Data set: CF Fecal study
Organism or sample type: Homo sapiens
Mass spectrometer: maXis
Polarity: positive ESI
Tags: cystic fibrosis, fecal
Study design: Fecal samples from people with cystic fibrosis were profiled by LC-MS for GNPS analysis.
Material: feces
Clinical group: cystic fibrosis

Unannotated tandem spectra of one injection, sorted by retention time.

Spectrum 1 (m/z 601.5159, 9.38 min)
(182.1519 : 106)
(200.1640 : 744)
(201.1693 : 102)
(382.3642 : 56)
(383.3697 : 66)
(439.4227 : 68)
(598.5538 : 783)
(599.4643 : 105)
(599.5541 : 585)
(601.5150 : 999)

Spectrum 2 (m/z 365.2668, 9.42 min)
(134.9881 : 25)
(158.9877 : 24)
(185.0375 : 24)
(189.0018 : 24)
(190.0043 : 25)
(253.0976 : 42)
(305.2501 : 36)
(321.1622 : 25)
(349.1579 : 40)
(365.2668 : 999)

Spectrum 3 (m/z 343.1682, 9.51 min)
(145.0071 : 45)
(173.0385 : 50)
(185.0377 : 73)
(186.0460 : 41)
(241.1004 : 43)
(297.1638 : 340)
(298.1674 : 51)
(299.1631 : 107)
(325.1591 : 77)
(343.1694 : 999)

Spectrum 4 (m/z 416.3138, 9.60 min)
(104.0557 : 65)
(120.0814 : 550)
(133.0331 : 117)
(150.0577 : 249)
(166.0859 : 772)
(167.0903 : 93)
(366.2957 : 103)
(397.1646 : 68)
(414.3034 : 72)
(416.3130 : 999)

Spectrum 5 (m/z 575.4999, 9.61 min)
(149.1329 : 42)
(247.2418 : 43)
(258.2809 : 50)
(265.2514 : 160)
(279.2265 : 52)
(281.2430 : 58)
(297.2769 : 155)
(319.2626 : 55)
(337.2746 : 52)
(575.4995 : 999)

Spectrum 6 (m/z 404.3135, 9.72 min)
(103.0564 : 40)
(120.0791 : 23)
(121.0648 : 241)
(122.0685 : 56)
(138.0917 : 64)
(139.0934 : 42)
(166.0865 : 29)
(367.1427 : 22)
(402.3366 : 524)
(404.3137 : 999)

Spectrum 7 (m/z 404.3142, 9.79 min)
(121.0663 : 111)
(137.0609 : 40)
(139.0970 : 27)
(166.0854 : 67)
(301.2158 : 26)
(402.3349 : 162)
(404.3123 : 999)

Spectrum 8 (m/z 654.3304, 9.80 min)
(203.1252 : 17)
(335.2556 : 993)
(336.2589 : 286)
(337.0229 : 16)
(337.2633 : 50)
(338.2722 : 20)
(339.2868 : 999)
(340.2915 : 178)
(393.0869 : 19)
(637.3038 : 36)

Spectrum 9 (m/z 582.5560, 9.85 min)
(135.1148 : 123)
(184.1699 : 984)
(185.1711 : 203)
(265.2542 : 255)
(280.3000 : 155)
(297.2798 : 263)
(298.3127 : 153)
(382.3687 : 160)
(566.5460 : 117)
(582.5562 : 999)

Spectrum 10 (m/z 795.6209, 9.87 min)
(184.0690 : 36)
(188.0699 : 59)
(391.2849 : 30)
(392.3128 : 810)
(393.3154 : 178)
(404.3130 : 36)
(414.2953 : 28)
(426.2978 : 999)
(427.3014 : 315)
(428.2968 : 34)

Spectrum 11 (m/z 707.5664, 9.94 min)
(184.0744 : 783)
(340.3220 : 200)
(351.2842 : 251)
(365.3008 : 161)
(379.2799 : 715)
(380.2823 : 160)
(566.5495 : 999)
(567.5499 : 317)
(705.5919 : 138)
(707.5684 : 334)

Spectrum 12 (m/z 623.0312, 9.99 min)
(351.9597 : 152)
(393.9688 : 270)
(415.9731 : 168)
(455.9832 : 236)
(475.9935 : 191)
(477.9878 : 293)
(540.0056 : 576)
(541.0115 : 159)
(558.0134 : 236)
(623.0282 : 999)

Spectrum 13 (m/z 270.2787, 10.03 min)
(123.1155 : 65)
(149.1330 : 75)
(153.1317 : 39)
(157.1173 : 36)
(187.1663 : 72)
(249.2224 : 54)
(270.2784 : 999)

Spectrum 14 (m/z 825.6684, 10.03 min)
(120.0804 : 348)
(132.1020 : 200)
(166.0865 : 862)
(396.3467 : 621)
(397.3506 : 145)
(430.3317 : 999)
(431.3342 : 223)
(452.3134 : 180)
(453.3127 : 67)
(566.5490 : 107)

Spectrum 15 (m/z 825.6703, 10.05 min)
(120.0812 : 307)
(132.1021 : 216)
(166.0868 : 771)
(167.0894 : 79)
(396.3480 : 670)
(397.3497 : 128)
(430.3323 : 999)
(431.3347 : 299)
(432.3365 : 43)
(566.5511 : 67)

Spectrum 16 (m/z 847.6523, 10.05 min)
(173.0570 : 20)
(188.0669 : 21)
(303.2299 : 18)
(418.3294 : 759)
(419.3312 : 203)
(420.3386 : 18)
(452.3138 : 999)
(453.3068 : 292)
(454.3066 : 63)
(455.3065 : 14)

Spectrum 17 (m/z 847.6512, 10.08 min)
(173.0586 : 92)
(283.0184 : 62)
(418.3286 : 901)
(419.3339 : 311)
(420.3372 : 127)
(430.3319 : 54)
(452.3133 : 999)
(453.3067 : 506)
(454.3038 : 112)
(514.2295 : 58)

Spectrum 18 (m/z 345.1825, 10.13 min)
(145.0084 : 180)
(201.0701 : 175)
(229.0952 : 140)
(299.1797 : 473)
(301.1776 : 292)
(305.2448 : 165)
(327.1723 : 217)
(329.1750 : 179)
(343.1754 : 119)
(345.1835 : 999)

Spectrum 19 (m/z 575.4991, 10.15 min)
(121.1012 : 64)
(135.1185 : 66)
(163.1473 : 51)
(165.1256 : 48)
(191.1807 : 40)
(247.2394 : 74)
(265.2507 : 112)
(277.2174 : 75)
(297.2785 : 399)
(575.4993 : 999)

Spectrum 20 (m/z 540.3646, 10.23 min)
(188.0695 : 59)
(252.2700 : 69)
(264.2681 : 858)
(265.2714 : 197)
(282.2788 : 116)
(452.3125 : 51)
(502.4951 : 59)
(520.5070 : 449)
(521.5103 : 182)
(540.3653 : 999)

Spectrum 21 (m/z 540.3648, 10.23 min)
(252.2680 : 94)
(264.2683 : 954)
(265.2729 : 320)
(282.2798 : 170)
(490.4924 : 46)
(502.4958 : 82)
(520.5068 : 645)
(521.5096 : 313)
(522.5162 : 54)
(540.3655 : 999)

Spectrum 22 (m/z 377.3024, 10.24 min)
(267.2676 : 739)
(268.2718 : 134)
(285.2746 : 114)
(339.1794 : 59)
(341.3046 : 999)
(342.3088 : 314)
(359.3148 : 155)
(360.3173 : 66)
(375.2876 : 143)
(377.3024 : 497)

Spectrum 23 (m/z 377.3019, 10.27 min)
(95.0846 : 75)
(267.2677 : 596)
(268.2702 : 239)
(285.2766 : 70)
(339.1817 : 74)
(341.3052 : 999)
(342.3091 : 265)
(359.3115 : 147)
(375.2840 : 79)
(377.3017 : 375)

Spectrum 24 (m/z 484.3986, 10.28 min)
(132.1005 : 290)
(135.1129 : 55)
(350.3479 : 106)
(351.3410 : 40)
(378.3333 : 52)
(396.3480 : 999)
(397.3517 : 311)
(398.3546 : 50)
(482.3375 : 168)
(482.5253 : 76)

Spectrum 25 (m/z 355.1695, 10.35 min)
(176.9982 : 74)
(178.0044 : 69)
(191.0121 : 150)
(199.0542 : 73)
(205.0272 : 113)
(213.0699 : 95)
(227.0847 : 152)
(229.0833 : 69)
(287.1055 : 86)
(355.1691 : 999)

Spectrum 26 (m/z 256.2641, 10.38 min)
(256.2639 : 999)

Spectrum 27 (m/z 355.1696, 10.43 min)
(149.0020 : 71)
(163.9874 : 118)
(176.9964 : 100)
(182.0011 : 71)
(213.0341 : 75)
(213.0693 : 101)
(229.0856 : 87)
(245.0648 : 70)
(295.1501 : 72)
(355.1696 : 999)

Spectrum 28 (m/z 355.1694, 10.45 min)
(176.9975 : 58)
(180.9897 : 63)
(191.0131 : 61)
(199.0526 : 58)
(207.0202 : 59)
(213.0704 : 82)
(227.0849 : 163)
(228.0862 : 59)
(287.1081 : 77)
(355.1703 : 999)

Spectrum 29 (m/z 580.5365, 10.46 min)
(135.1175 : 107)
(149.1314 : 77)
(163.1493 : 78)
(177.1670 : 84)
(247.2409 : 264)
(265.2527 : 370)
(297.2782 : 999)
(298.2829 : 200)
(577.5115 : 144)
(578.5003 : 99)

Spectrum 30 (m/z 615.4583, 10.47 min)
(279.2257 : 63)
(315.2461 : 55)
(337.2297 : 56)
(338.2379 : 80)
(359.2030 : 60)
(613.4384 : 272)
(615.4577 : 999)

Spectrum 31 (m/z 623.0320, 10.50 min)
(287.9439 : 338)
(290.9240 : 320)
(331.9562 : 382)
(393.9714 : 415)
(413.9816 : 320)
(415.9641 : 400)
(477.9894 : 431)
(540.0048 : 951)
(558.0139 : 449)
(623.0259 : 999)

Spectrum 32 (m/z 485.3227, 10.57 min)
(369.3360 : 54)
(383.1822 : 59)
(482.5287 : 143)
(483.3684 : 70)
(483.5330 : 135)
(485.3236 : 999)

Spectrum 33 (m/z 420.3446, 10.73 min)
(159.1158 : 60)
(279.2206 : 51)
(383.3131 : 63)
(420.3445 : 999)

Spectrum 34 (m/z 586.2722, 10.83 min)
(145.0994 : 74)
(151.1110 : 53)
(286.1351 : 90)
(297.2802 : 110)
(298.1252 : 74)
(299.1393 : 999)
(300.1416 : 180)
(301.1561 : 77)
(584.2620 : 99)

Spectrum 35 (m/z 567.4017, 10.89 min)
(135.1166 : 29)
(264.2660 : 48)
(265.2519 : 105)
(267.2661 : 54)
(285.2776 : 62)
(297.2787 : 313)
(298.2822 : 43)
(395.2561 : 470)
(396.2572 : 115)
(567.4014 : 999)

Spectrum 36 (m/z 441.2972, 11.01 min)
(133.0988 : 84)
(173.0603 : 87)
(339.2858 : 77)
(357.1841 : 143)
(359.1720 : 78)
(397.3841 : 107)
(439.2295 : 55)
(441.2972 : 999)

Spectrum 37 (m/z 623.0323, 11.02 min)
(165.0955 : 247)
(264.2678 : 287)
(331.9544 : 286)
(393.9689 : 479)
(431.3862 : 286)
(475.9958 : 518)
(477.9856 : 313)
(540.0043 : 937)
(558.0167 : 375)
(623.0310 : 999)

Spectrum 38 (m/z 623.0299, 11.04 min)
(165.0904 : 170)
(242.2799 : 175)
(264.2661 : 268)
(393.9682 : 411)
(455.9875 : 261)
(457.9830 : 195)
(477.9901 : 289)
(540.0029 : 614)
(604.6030 : 273)
(623.0284 : 999)

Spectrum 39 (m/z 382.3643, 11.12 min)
(100.0747 : 111)
(101.0794 : 69)
(112.0756 : 320)
(114.0886 : 191)
(339.1837 : 61)
(341.1712 : 67)
(380.3528 : 730)
(380.4137 : 56)
(382.3640 : 999)

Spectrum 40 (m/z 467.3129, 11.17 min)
(173.0601 : 66)
(174.0576 : 61)
(317.2463 : 53)
(422.3482 : 39)
(467.3120 : 999)

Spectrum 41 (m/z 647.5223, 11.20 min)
(161.1299 : 71)
(247.1693 : 83)
(255.2317 : 254)
(264.2677 : 166)
(282.2737 : 72)
(339.2687 : 56)
(357.2794 : 999)
(358.2820 : 284)
(359.2835 : 66)
(630.6194 : 69)

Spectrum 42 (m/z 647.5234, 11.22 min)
(247.1718 : 92)
(255.2338 : 134)
(264.2697 : 391)
(282.2782 : 104)
(338.3430 : 126)
(339.2696 : 112)
(357.2786 : 999)
(358.2828 : 223)
(630.6190 : 281)
(631.6135 : 174)

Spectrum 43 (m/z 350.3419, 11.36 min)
(112.0758 : 107)
(140.1149 : 35)
(154.1196 : 65)
(182.1520 : 34)
(184.0770 : 65)
(270.2868 : 43)
(350.3411 : 999)

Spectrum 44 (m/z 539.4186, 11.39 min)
(103.0764 : 82)
(271.2628 : 999)
(272.2675 : 85)
(327.1732 : 58)
(479.3971 : 74)
(536.5791 : 65)
(537.4114 : 46)
(537.5341 : 65)
(537.5809 : 56)
(539.4225 : 304)

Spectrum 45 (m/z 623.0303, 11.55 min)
(236.2370 : 191)
(264.2684 : 999)
(265.2736 : 225)
(455.9847 : 212)
(477.9883 : 335)
(540.0029 : 502)
(604.5989 : 536)
(605.6113 : 202)
(619.4868 : 265)
(623.0320 : 690)

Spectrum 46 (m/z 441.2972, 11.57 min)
(315.1556 : 40)
(399.2278 : 39)
(441.2973 : 999)

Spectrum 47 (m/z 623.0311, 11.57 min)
(264.2686 : 999)
(265.2709 : 194)
(393.9716 : 172)
(475.9920 : 183)
(540.0046 : 375)
(604.5999 : 601)
(605.6000 : 296)
(619.4912 : 190)
(620.4896 : 216)
(623.0322 : 513)

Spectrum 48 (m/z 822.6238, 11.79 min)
(166.0864 : 83)
(215.1807 : 51)
(242.2850 : 119)
(252.2709 : 51)
(339.2718 : 52)
(421.3284 : 999)
(422.3311 : 313)
(423.3363 : 132)
(504.3474 : 49)
(822.6187 : 48)

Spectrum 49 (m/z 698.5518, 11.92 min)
(264.2693 : 292)
(321.2410 : 723)
(322.2437 : 219)
(323.2547 : 999)
(324.2621 : 235)
(397.2712 : 713)
(398.2732 : 185)
(413.2833 : 82)
(695.5204 : 663)
(696.5233 : 433)

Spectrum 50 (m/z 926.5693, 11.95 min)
(133.0862 : 78)
(144.0771 : 107)
(149.0967 : 81)
(166.0894 : 158)
(188.1026 : 119)
(513.3939 : 118)
(557.4187 : 108)
(924.0931 : 360)
(924.5933 : 413)
(926.5707 : 999)

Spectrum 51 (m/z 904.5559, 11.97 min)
(133.0859 : 147)
(144.0770 : 101)
(149.0957 : 90)
(166.0902 : 124)
(188.1038 : 86)
(513.3934 : 92)
(557.4180 : 109)
(902.0786 : 397)
(902.5784 : 564)
(904.5557 : 999)

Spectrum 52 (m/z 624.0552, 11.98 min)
(166.0815 : 39)
(221.1343 : 43)
(264.2668 : 106)
(309.1709 : 62)
(477.9892 : 58)
(540.0065 : 106)
(558.0212 : 44)
(604.6036 : 54)
(622.0292 : 999)
(622.1274 : 42)

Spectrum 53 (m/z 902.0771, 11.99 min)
(133.0859 : 200)
(144.0766 : 155)
(166.0905 : 194)
(177.1124 : 180)
(188.1033 : 136)
(513.3936 : 160)
(557.4199 : 215)
(899.5979 : 264)
(900.1022 : 245)
(902.0776 : 999)

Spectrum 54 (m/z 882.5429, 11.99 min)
(133.0857 : 71)
(144.0768 : 76)
(149.0965 : 80)
(166.0891 : 95)
(293.1402 : 58)
(513.3911 : 63)
(557.4186 : 99)
(880.0648 : 378)
(880.5648 : 367)
(882.5433 : 999)

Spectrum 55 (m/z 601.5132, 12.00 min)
(133.1027 : 111)
(165.0898 : 102)
(188.0981 : 83)
(263.2337 : 197)
(281.2490 : 212)
(299.2601 : 249)
(357.2755 : 78)
(430.3866 : 100)
(599.4661 : 349)
(601.5117 : 999)

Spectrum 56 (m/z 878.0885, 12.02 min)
(133.0861 : 858)
(144.0775 : 940)
(149.0958 : 825)
(166.0902 : 599)
(177.1126 : 598)
(188.1030 : 484)
(293.1370 : 426)
(513.3939 : 793)
(557.4182 : 999)
(878.0891 : 559)

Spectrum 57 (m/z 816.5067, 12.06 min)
(133.0865 : 52)
(144.0768 : 60)
(149.0962 : 102)
(177.1125 : 55)
(249.1116 : 45)
(513.3942 : 64)
(557.4169 : 86)
(814.0251 : 442)
(814.5268 : 384)
(816.5040 : 999)

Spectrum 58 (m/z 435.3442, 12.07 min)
(319.2603 : 58)
(435.3436 : 999)

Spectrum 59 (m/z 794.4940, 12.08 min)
(133.0856 : 108)
(144.0770 : 104)
(149.0958 : 137)
(166.0894 : 81)
(249.1127 : 67)
(513.3925 : 81)
(557.4185 : 83)
(792.0131 : 424)
(792.5150 : 390)
(794.4919 : 999)

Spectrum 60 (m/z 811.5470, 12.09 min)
(133.0859 : 738)
(144.0772 : 699)
(149.0964 : 999)
(166.0906 : 513)
(177.1124 : 515)
(188.1036 : 442)
(293.1393 : 580)
(513.3928 : 482)
(557.4207 : 649)
(811.5478 : 964)

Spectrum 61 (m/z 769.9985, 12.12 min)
(133.0859 : 260)
(149.0959 : 336)
(166.0893 : 190)
(249.1112 : 172)
(293.1371 : 161)
(513.3931 : 225)
(557.4209 : 182)
(767.5214 : 170)
(768.0206 : 134)
(769.9982 : 999)

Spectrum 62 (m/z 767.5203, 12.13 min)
(133.0860 : 646)
(144.0771 : 664)
(149.0960 : 999)
(166.0903 : 749)
(177.1125 : 497)
(188.1039 : 425)
(249.1120 : 505)
(293.1384 : 475)
(513.3916 : 423)
(767.5208 : 860)

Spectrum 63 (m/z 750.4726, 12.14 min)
(133.0861 : 36)
(144.0766 : 42)
(149.0961 : 78)
(166.0901 : 47)
(177.1126 : 40)
(513.3931 : 33)
(557.4188 : 34)
(747.9868 : 240)
(748.4876 : 188)
(750.4651 : 999)

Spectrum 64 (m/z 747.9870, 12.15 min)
(133.0856 : 85)
(144.0767 : 132)
(149.0963 : 140)
(166.0912 : 75)
(177.1122 : 73)
(293.1385 : 109)
(557.4199 : 92)
(745.5077 : 132)
(746.0094 : 88)
(747.9883 : 999)

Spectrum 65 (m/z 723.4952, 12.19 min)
(133.0860 : 632)
(144.0772 : 671)
(149.0965 : 999)
(177.1133 : 327)
(188.1039 : 304)
(249.1128 : 521)
(293.1396 : 510)
(513.3936 : 431)
(557.4201 : 368)
(723.4933 : 698)

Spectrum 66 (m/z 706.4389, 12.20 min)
(144.0770 : 37)
(149.0965 : 85)
(166.0896 : 29)
(177.1121 : 35)
(293.1387 : 34)
(513.3923 : 37)
(557.4194 : 32)
(703.9596 : 302)
(704.4599 : 201)
(706.4385 : 999)

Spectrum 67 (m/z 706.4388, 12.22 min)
(133.0864 : 27)
(144.0769 : 39)
(149.0961 : 69)
(166.0896 : 27)
(177.1125 : 23)
(249.1124 : 39)
(293.1383 : 32)
(703.9600 : 282)
(704.4618 : 225)
(706.4390 : 999)

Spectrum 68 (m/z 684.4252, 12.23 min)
(133.0862 : 28)
(144.0772 : 28)
(149.0960 : 74)
(249.1114 : 32)
(293.1386 : 55)
(513.3936 : 36)
(673.9329 : 43)
(681.9465 : 211)
(682.4477 : 196)
(684.4254 : 999)

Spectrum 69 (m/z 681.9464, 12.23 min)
(133.0856 : 125)
(144.0780 : 182)
(149.0958 : 313)
(177.1118 : 119)
(249.1123 : 237)
(293.1387 : 169)
(513.3940 : 108)
(673.4341 : 107)
(679.9690 : 116)
(681.9460 : 999)

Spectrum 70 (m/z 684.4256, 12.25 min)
(133.0861 : 34)
(144.0766 : 44)
(149.0968 : 85)
(166.0902 : 39)
(249.1119 : 31)
(293.1401 : 29)
(513.3913 : 32)
(681.9464 : 199)
(682.4480 : 174)
(684.4256 : 999)

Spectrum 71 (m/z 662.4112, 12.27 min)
(133.0864 : 46)
(144.0771 : 34)
(149.0963 : 100)
(177.1110 : 25)
(249.1120 : 53)
(293.1393 : 35)
(651.4208 : 40)
(659.9318 : 106)
(660.4322 : 119)
(662.4118 : 999)

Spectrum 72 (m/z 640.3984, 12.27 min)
(149.0959 : 185)
(165.0866 : 100)
(243.1507 : 90)
(249.1123 : 113)
(297.2832 : 112)
(513.3956 : 126)
(514.3972 : 109)
(637.9153 : 126)
(638.4246 : 186)
(640.3974 : 999)

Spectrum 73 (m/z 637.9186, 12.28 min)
(133.0842 : 534)
(144.0780 : 380)
(149.0964 : 781)
(249.1133 : 456)
(294.1397 : 341)
(357.2758 : 390)
(513.3858 : 550)
(629.4088 : 474)
(629.9073 : 399)
(637.9202 : 999)

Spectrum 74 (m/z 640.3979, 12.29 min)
(133.0844 : 43)
(144.0755 : 65)
(149.0962 : 128)
(293.1374 : 58)
(513.3918 : 52)
(629.4066 : 45)
(629.9081 : 61)
(637.9183 : 111)
(638.4206 : 150)
(640.3962 : 999)

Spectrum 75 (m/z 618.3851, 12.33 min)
(188.1038 : 271)
(250.1146 : 254)
(293.1364 : 376)
(319.1497 : 237)
(355.2625 : 662)
(373.2744 : 376)
(419.1645 : 228)
(540.0124 : 337)
(615.9015 : 267)
(618.3862 : 999)

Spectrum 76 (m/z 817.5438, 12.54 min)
(626.4888 : 36)
(813.5874 : 54)
(817.5403 : 999)

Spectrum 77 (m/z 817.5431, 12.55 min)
(149.0993 : 37)
(242.2855 : 76)
(551.2461 : 43)
(817.5463 : 999)

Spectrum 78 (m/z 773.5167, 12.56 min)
(211.9825 : 78)
(729.3386 : 47)
(731.3560 : 54)
(773.5178 : 999)

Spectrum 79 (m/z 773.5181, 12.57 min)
(149.0920 : 49)
(345.1902 : 33)
(522.1509 : 32)
(773.5197 : 999)

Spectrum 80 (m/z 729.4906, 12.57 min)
(199.0998 : 42)
(249.1171 : 41)
(441.1811 : 67)
(459.1909 : 140)
(461.1943 : 116)
(687.4013 : 46)
(688.4053 : 48)
(729.4872 : 999)

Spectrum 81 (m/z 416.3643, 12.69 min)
(107.0501 : 35)
(135.0790 : 48)
(150.0676 : 128)
(151.0754 : 585)
(152.0812 : 148)
(177.0912 : 103)
(191.1062 : 123)
(192.1115 : 44)
(205.1235 : 62)
(416.3638 : 999)

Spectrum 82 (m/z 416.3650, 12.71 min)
(122.0755 : 79)
(123.0804 : 73)
(150.0672 : 124)
(151.0756 : 999)
(152.0820 : 141)
(163.1107 : 48)
(164.0841 : 43)
(177.0897 : 69)
(191.1073 : 139)
(416.3652 : 918)

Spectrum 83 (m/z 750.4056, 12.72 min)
(693.3535 : 50)
(694.3465 : 49)
(695.3460 : 57)
(709.3795 : 999)
(710.3843 : 399)
(711.3779 : 511)
(712.3838 : 153)
(750.4001 : 75)

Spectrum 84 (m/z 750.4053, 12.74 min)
(357.2805 : 53)
(452.3029 : 36)
(693.3425 : 56)
(695.3495 : 42)
(709.3773 : 999)
(709.4565 : 40)
(710.3812 : 431)
(711.3766 : 473)
(712.3762 : 264)
(750.4098 : 50)

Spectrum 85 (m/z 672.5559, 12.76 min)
(149.1313 : 84)
(175.1480 : 120)
(221.1564 : 80)
(275.1986 : 105)
(311.2755 : 90)
(321.2581 : 102)
(357.2790 : 999)
(358.2824 : 442)
(637.5180 : 99)
(672.5546 : 92)

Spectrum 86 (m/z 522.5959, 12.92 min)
(270.3124 : 147)
(522.5956 : 999)

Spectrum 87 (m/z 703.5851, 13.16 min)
(125.0601 : 54)
(305.2439 : 74)
(407.3130 : 297)
(418.2376 : 126)
(601.5106 : 92)
(602.5209 : 58)
(700.5012 : 53)
(701.5079 : 67)
(703.5885 : 999)

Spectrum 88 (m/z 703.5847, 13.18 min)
(319.2664 : 64)
(407.3109 : 167)
(408.3146 : 54)
(601.5101 : 91)
(700.5015 : 53)
(703.5862 : 999)

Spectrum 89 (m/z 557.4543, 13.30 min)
(203.1293 : 46)
(555.4243 : 42)
(557.4536 : 999)

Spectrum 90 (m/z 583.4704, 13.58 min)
(306.2767 : 116)
(583.4694 : 999)

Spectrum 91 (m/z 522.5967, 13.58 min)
(520.4977 : 49)
(522.5973 : 999)

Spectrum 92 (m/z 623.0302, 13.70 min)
(247.9344 : 278)
(269.9374 : 451)
(353.9628 : 258)
(393.9699 : 447)
(413.9809 : 463)
(415.9688 : 495)
(475.9964 : 441)
(477.9901 : 409)
(540.0060 : 920)
(623.0294 : 999)

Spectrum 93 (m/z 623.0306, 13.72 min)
(269.9362 : 263)
(393.9695 : 457)
(413.9778 : 357)
(415.9704 : 333)
(455.9864 : 471)
(477.9886 : 404)
(540.0026 : 816)
(541.0048 : 267)
(558.0139 : 450)
(623.0286 : 999)

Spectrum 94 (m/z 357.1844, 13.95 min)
(145.0078 : 110)
(159.0220 : 163)
(173.0380 : 195)
(187.0554 : 230)
(191.0126 : 259)
(191.0476 : 120)
(201.0678 : 135)
(297.1632 : 369)
(299.1743 : 190)
(357.1839 : 999)

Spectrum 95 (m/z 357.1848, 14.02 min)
(145.0036 : 98)
(175.0040 : 94)
(178.0056 : 123)
(187.0566 : 152)
(201.0671 : 103)
(203.0105 : 88)
(297.1636 : 202)
(299.1802 : 191)
(355.1674 : 85)
(357.1852 : 999)

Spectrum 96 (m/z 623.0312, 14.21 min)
(289.9411 : 280)
(393.9702 : 319)
(413.9776 : 400)
(415.9704 : 407)
(455.9871 : 301)
(475.9920 : 537)
(477.9881 : 576)
(540.0033 : 848)
(558.0145 : 561)
(623.0316 : 999)

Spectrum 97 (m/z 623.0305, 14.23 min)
(125.9921 : 219)
(393.9721 : 466)
(413.9742 : 277)
(415.9703 : 242)
(455.9879 : 229)
(475.9924 : 321)
(477.9873 : 406)
(540.0043 : 801)
(558.0129 : 424)
(623.0328 : 999)

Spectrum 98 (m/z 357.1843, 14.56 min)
(173.0392 : 141)
(187.0508 : 101)
(189.0480 : 76)
(193.0151 : 106)
(205.0288 : 115)
(297.1607 : 114)
(299.1764 : 206)
(327.1723 : 78)
(355.1671 : 77)
(357.1841 : 999)

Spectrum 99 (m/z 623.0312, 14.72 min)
(289.9433 : 308)
(331.9520 : 273)
(393.9696 : 565)
(413.9750 : 313)
(455.9860 : 572)
(475.9959 : 309)
(477.9856 : 490)
(540.0051 : 999)
(558.0226 : 432)
(623.0327 : 858)

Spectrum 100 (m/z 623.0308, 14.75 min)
(373.9693 : 182)
(393.9705 : 528)
(413.9743 : 265)
(455.9840 : 317)
(475.9896 : 333)
(477.9882 : 350)
(540.0044 : 999)
(541.0104 : 159)
(558.0142 : 304)
(623.0321 : 973)
